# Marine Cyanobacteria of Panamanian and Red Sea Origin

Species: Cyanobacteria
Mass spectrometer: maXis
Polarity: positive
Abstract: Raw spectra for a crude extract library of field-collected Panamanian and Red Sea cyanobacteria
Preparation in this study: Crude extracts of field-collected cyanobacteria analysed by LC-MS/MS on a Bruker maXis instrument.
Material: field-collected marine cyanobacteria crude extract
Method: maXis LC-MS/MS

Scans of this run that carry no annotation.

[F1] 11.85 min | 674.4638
M/Z	int
674.459	100
672.535	36
391.282	34
529.369	33
294.131	28
335.221	27
671.460	25
672.637	24
220.131	24
530.374	24
422.257	18
361.227	18
230.109	18
629.447	17

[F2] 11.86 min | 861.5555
M/Z	int
415.175	100
527.300	96
471.238	87
693.362	73
749.427	66
861.555	37
731.413	37
528.306	33
637.298	33
416.177	29
583.365	29
694.363	25
472.243	24
675.354	23

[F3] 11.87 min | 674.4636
M/Z	int
674.460	100
672.538	67
672.463	37
177.110	32
421.258	31
577.534	28
294.132	25
672.658	23
187.105	23
391.289	22
335.219	22
336.220	22
250.144	21
205.086	20

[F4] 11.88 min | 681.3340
M/Z	int
681.328	100
593.275	66
594.279	21
549.286	18
503.244	17
465.228	11
480.251	9
550.288	7
649.300	6
575.265	5
595.280	4
504.248	4
479.242	4
481.252	4

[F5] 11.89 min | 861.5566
M/Z	int
415.176	100
527.299	81
471.237	70
693.363	58
749.426	53
694.366	29
750.424	27
675.351	26
637.301	24
472.240	23
731.415	21
619.290	20
163.110	18
416.177	18

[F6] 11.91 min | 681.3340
M/Z	int
681.328	100
593.276	91
594.279	43
503.243	32
549.285	26
465.228	19
480.251	16
575.264	11
504.248	10
550.288	10
649.301	8
595.282	8
576.269	7
608.297	6

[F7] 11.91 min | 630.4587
M/Z	int
376.233	100
630.456	42
377.233	34
344.207	15
152.054	13
628.509	12
185.132	12
485.340	11
97.007	11
627.513	11
169.103	10
171.062	9
627.452	9
463.297	8

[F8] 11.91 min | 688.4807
M/Z	int
251.092	100
688.474	50
205.085	34
519.291	24
269.101	24
631.415	23
223.098	19
233.080	19
579.311	18
325.165	15
252.094	15
576.349	13
390.247	12
686.453	11

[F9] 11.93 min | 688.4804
M/Z	int
251.092	100
269.101	79
688.475	66
233.081	56
631.420	39
205.086	39
686.462	35
519.292	28
571.396	19
187.073	18
632.418	18
576.363	16
390.247	15
252.095	15

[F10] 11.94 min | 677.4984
M/Z	int
593.275	100
594.280	36
503.243	35
677.494	34
549.281	22
674.465	21
465.227	20
504.251	15
649.295	14
675.465	12
550.285	11
376.229	10
608.285	10
502.226	8

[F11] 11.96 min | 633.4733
M/Z	int
633.470	100
376.231	53
630.453	20
631.459	15
377.228	13
344.198	10
378.225	9
200.096	8
123.024	8
301.235	7
362.273	6
143.084	6
358.216	6
630.170	6

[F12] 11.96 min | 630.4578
M/Z	int
376.228	100
630.453	34
377.235	32
344.207	15
628.532	13
628.439	13
627.419	12
378.227	10
271.206	9
208.076	9
627.533	9
416.715	8
243.140	8
159.115	8

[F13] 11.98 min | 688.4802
M/Z	int
251.092	100
269.102	92
688.475	77
233.080	36
631.416	33
205.085	27
187.075	24
223.094	18
519.292	17
628.452	16
686.456	15
325.167	14
459.274	12
632.423	10

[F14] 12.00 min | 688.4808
M/Z	int
688.475	100
251.091	35
233.079	14
628.454	14
269.102	13
516.329	11
686.455	10
205.085	9
308.149	9
576.354	7
325.163	6
517.333	6
177.090	6
631.418	6

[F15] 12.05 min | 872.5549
M/Z	int
872.547	100
390.194	23
326.172	21
813.547	20
752.505	13
354.167	12
372.177	12
559.261	11
679.455	11
373.181	11
593.280	10
507.279	9
812.529	9
869.670	9

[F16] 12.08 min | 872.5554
M/Z	int
872.546	100
372.181	15
812.528	15
326.174	13
390.191	12
327.175	8
814.540	8
344.191	7
391.197	7
813.530	7
354.167	7
592.269	6
869.567	6
345.178	6

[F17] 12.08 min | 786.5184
M/Z	int
786.509	100
346.166	18
727.494	18
726.493	16
531.291	15
254.154	12
184.071	11
300.156	11
728.535	11
614.365	9
554.343	9
705.545	9
301.156	9
666.465	8

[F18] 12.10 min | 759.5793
M/Z	int
759.574	100
647.446	21
535.319	10
648.444	8
346.160	4
536.330	4
420.240	3
757.512	3
650.475	2
228.167	2
224.109	2
755.495	2
300.149	2
725.295	2

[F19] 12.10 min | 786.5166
M/Z	int
786.511	100
300.161	18
346.163	17
726.491	15
318.171	12
328.149	12
727.500	10
364.174	10
614.364	8
254.154	5
282.150	4
301.159	4
347.173	4
283.153	4

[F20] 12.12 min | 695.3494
M/Z	int
695.345	100
593.278	87
594.280	29
503.244	22
549.286	20
595.282	9
550.289	8
504.247	7
649.301	7
575.266	5
576.269	4
505.248	2
650.306	2
551.294	2

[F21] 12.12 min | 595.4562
M/Z	int
595.457	100
593.414	12
593.533	10
225.075	9
338.196	9
192.139	8
216.101	8
190.122	7
264.126	7
105.071	7
411.266	7
255.164	6
576.468	6
207.066	5

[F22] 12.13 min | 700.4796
M/Z	int
697.350	100
700.472	73
595.282	63
696.344	46
594.279	31
698.356	29
551.295	26
504.246	23
526.518	23
640.448	23
528.329	21
527.521	19
505.254	19
508.505	19

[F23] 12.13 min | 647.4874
M/Z	int
647.483	100
390.245	42
391.245	15
645.457	13
645.242	12
644.589	11
262.254	11
264.268	11
392.238	11
368.251	11
550.485	10
171.123	10
481.239	9
171.014	9

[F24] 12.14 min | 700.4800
M/Z	int
700.476	100
595.282	37
640.451	32
320.151	31
528.327	26
697.348	20
594.275	13
256.134	13
508.509	12
302.137	11
550.288	11
588.351	10
551.286	10
505.248	9

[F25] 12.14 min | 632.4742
M/Z	int
632.469	100
376.229	62
377.233	17
358.213	16
630.497	16
409.177	15
630.449	14
142.083	14
149.045	13
224.130	12
131.085	12
140.068	10
629.570	10
250.243	10

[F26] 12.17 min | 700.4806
M/Z	int
700.476	100
320.149	24
640.452	18
528.327	14
256.135	10
302.138	9
321.152	8
274.143	8
641.454	7
588.349	7
246.150	7
416.203	7
292.153	6
589.346	5

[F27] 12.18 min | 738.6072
M/Z	int
253.069	100
271.082	48
383.203	47
181.050	41
735.496	28
207.064	27
209.079	25
495.328	20
320.146	19
235.059	18
163.074	18
254.072	17
161.059	17
191.068	17

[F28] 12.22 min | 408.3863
M/Z	int
408.384	100
95.083	11
380.385	11
125.060	11
135.078	10
180.139	10
376.358	9
130.086	8
263.900	7
135.127	7
121.099	7
173.106	7
153.043	7
306.288	6

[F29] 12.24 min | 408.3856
M/Z	int
408.383	100
194.151	16
380.388	13
125.056	13
177.125	12
110.060	12
181.047	12
124.075	11
363.317	11
107.087	10
130.085	10
306.274	10
376.357	10
111.122	9

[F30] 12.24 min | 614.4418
M/Z	int
614.438	100
502.311	28
503.316	11
390.253	8
390.184	6
157.098	6
255.121	5
387.259	5
611.317	5
491.434	5
286.077	4
612.468	4
283.198	4
239.055	4
